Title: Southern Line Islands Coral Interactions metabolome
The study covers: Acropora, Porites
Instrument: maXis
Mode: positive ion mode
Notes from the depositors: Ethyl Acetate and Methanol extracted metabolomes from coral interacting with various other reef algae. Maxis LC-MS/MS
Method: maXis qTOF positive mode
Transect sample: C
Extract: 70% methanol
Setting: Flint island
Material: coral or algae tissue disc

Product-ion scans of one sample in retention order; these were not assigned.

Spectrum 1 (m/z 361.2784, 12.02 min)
359.267; 24 | 359.206; 46 | 307.097; 16 | 303.162; 20 | 301.207; 18 | 281.205; 14 | 268.300; 14 | 267.099; 26 | 259.138; 23 | 249.147; 17 | 247.050; 22 | 236.137; 24 | 227.098; 19 | 226.950; 17 | 221.154; 29 | 190.058; 22 | 168.082; 21 | 158.966; 100 | 155.071; 21 | 123.077; 16 | 123.044; 19 | 109.062; 23

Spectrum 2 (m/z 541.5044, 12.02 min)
539.478; 100 | 539.403; 23 | 539.354; 34 | 539.291; 20 | 538.581; 19 | 538.339; 20 | 526.355; 28 | 504.483; 19 | 493.103; 20 | 483.454; 19 | 457.365; 19 | 425.491; 19 | 420.171; 19 | 380.248; 19 | 305.147; 31 | 283.118; 20 | 282.318; 27 | 241.111; 19 | 226.954; 42 | 189.170; 19 | 135.115; 25 | 121.073; 19

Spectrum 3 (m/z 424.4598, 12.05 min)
407.177; 13 | 385.181; 14 | 385.032; 14 | 363.166; 14 | 351.858; 14 | 319.212; 13 | 309.159; 20 | 294.249; 16 | 256.267; 14 | 253.130; 14 | 251.089; 13 | 247.131; 13 | 235.140; 15 | 228.235; 15 | 200.201; 23 | 186.183; 24 | 179.134; 13 | 173.169; 13 | 172.171; 100 | 168.129; 16 | 123.114; 13 | 119.087; 15

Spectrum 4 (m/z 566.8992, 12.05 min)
565.391; 13 | 565.374; 9 | 565.356; 12 | 564.473; 10 | 564.378; 16 | 563.374; 15 | 534.326; 11 | 507.325; 9 | 506.565; 8 | 454.494; 9 | 394.229; 8 | 379.239; 8 | 362.948; 10 | 322.135; 8 | 264.183; 9 | 237.116; 8 | 227.950; 11 | 226.953; 100 | 225.150; 9 | 173.018; 8 | 158.964; 37 | 147.000; 8

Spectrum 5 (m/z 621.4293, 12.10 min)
619.446; 72 | 619.403; 100 | 619.359; 48 | 619.311; 58 | 483.187; 34 | 435.268; 39 | 415.010; 32 | 407.201; 55 | 351.186; 31 | 340.365; 32 | 296.353; 37 | 295.148; 31 | 294.946; 33 | 279.200; 31 | 272.322; 33 | 248.933; 31 | 247.131; 31 | 226.955; 36 | 216.933; 31 | 209.079; 32 | 207.098; 33 | 137.084; 35

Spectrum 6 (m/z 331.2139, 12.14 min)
331.211; 100 | 308.109; 16 | 296.342; 15 | 275.177; 21 | 275.114; 7 | 273.094; 13 | 252.788; 17 | 229.121; 21 | 219.043; 11 | 201.048; 13 | 195.104; 24 | 163.885; 15 | 92.059; 18

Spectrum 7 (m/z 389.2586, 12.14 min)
387.243; 85 | 385.653; 65 | 344.294; 100 | 343.183; 62 | 303.203; 74 | 303.134; 61 | 293.100; 86 | 291.157; 68 | 289.174; 61 | 277.171; 92 | 247.181; 77 | 231.138; 86 | 217.144; 65 | 195.107; 61 | 195.070; 65 | 194.090; 67 | 193.129; 68 | 193.088; 61 | 179.062; 64 | 153.053; 80 | 149.027; 67 | 123.966; 67

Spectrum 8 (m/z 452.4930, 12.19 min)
449.358; 43 | 449.297; 42 | 436.492; 44 | 355.376; 50 | 349.231; 40 | 302.199; 43 | 278.296; 39 | 262.187; 49 | 244.295; 41 | 230.244; 51 | 228.231; 100 | 226.251; 54 | 223.102; 50 | 188.989; 38 | 180.984; 38 | 179.065; 40 | 178.991; 43 | 153.124; 45 | 150.100; 38 | 136.052; 40 | 135.092; 44 | 112.886; 39

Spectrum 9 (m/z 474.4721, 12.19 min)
474.471; 100 | 472.483; 58 | 472.330; 64 | 472.299; 61 | 471.346; 74 | 441.904; 59 | 427.176; 54 | 417.381; 52 | 414.382; 61 | 406.238; 49 | 387.210; 49 | 328.994; 49 | 288.035; 58 | 277.142; 50 | 277.109; 50 | 265.183; 52 | 207.101; 50 | 174.112; 71 | 173.119; 93 | 172.113; 71 | 170.137; 51 | 150.100; 64

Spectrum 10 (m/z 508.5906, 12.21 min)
508.585; 100 | 506.337; 10 | 505.518; 5 | 505.326; 7 | 492.552; 3 | 492.513; 3 | 465.517; 5 | 464.512; 9 | 454.511; 3 | 407.294; 4 | 373.214; 3 | 371.160; 3 | 356.668; 3 | 319.220; 3 | 309.166; 3 | 268.298; 4 | 255.295; 4 | 254.282; 6 | 226.257; 3 | 195.096; 3 | 175.973; 3 | 88.116; 3

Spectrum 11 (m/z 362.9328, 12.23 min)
361.272; 74 | 361.230; 31 | 361.199; 15 | 361.170; 17 | 361.114; 12 | 360.735; 11 | 343.192; 12 | 306.212; 11 | 305.165; 20 | 295.117; 14 | 291.154; 14 | 277.140; 15 | 246.159; 11 | 237.147; 11 | 226.952; 46 | 205.118; 12 | 190.091; 11 | 158.964; 100 | 155.108; 12 | 150.066; 15 | 125.099; 12 | 90.975; 17

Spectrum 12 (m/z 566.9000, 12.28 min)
565.346; 8 | 564.382; 7 | 563.373; 11 | 509.225; 4 | 467.547; 4 | 464.513; 8 | 423.246; 4 | 405.382; 4 | 389.307; 4 | 386.176; 4 | 377.356; 4 | 338.214; 4 | 330.152; 5 | 303.156; 4 | 285.303; 4 | 271.159; 5 | 227.958; 8 | 226.952; 100 | 219.100; 5 | 177.111; 4 | 158.965; 30 | 109.116; 4
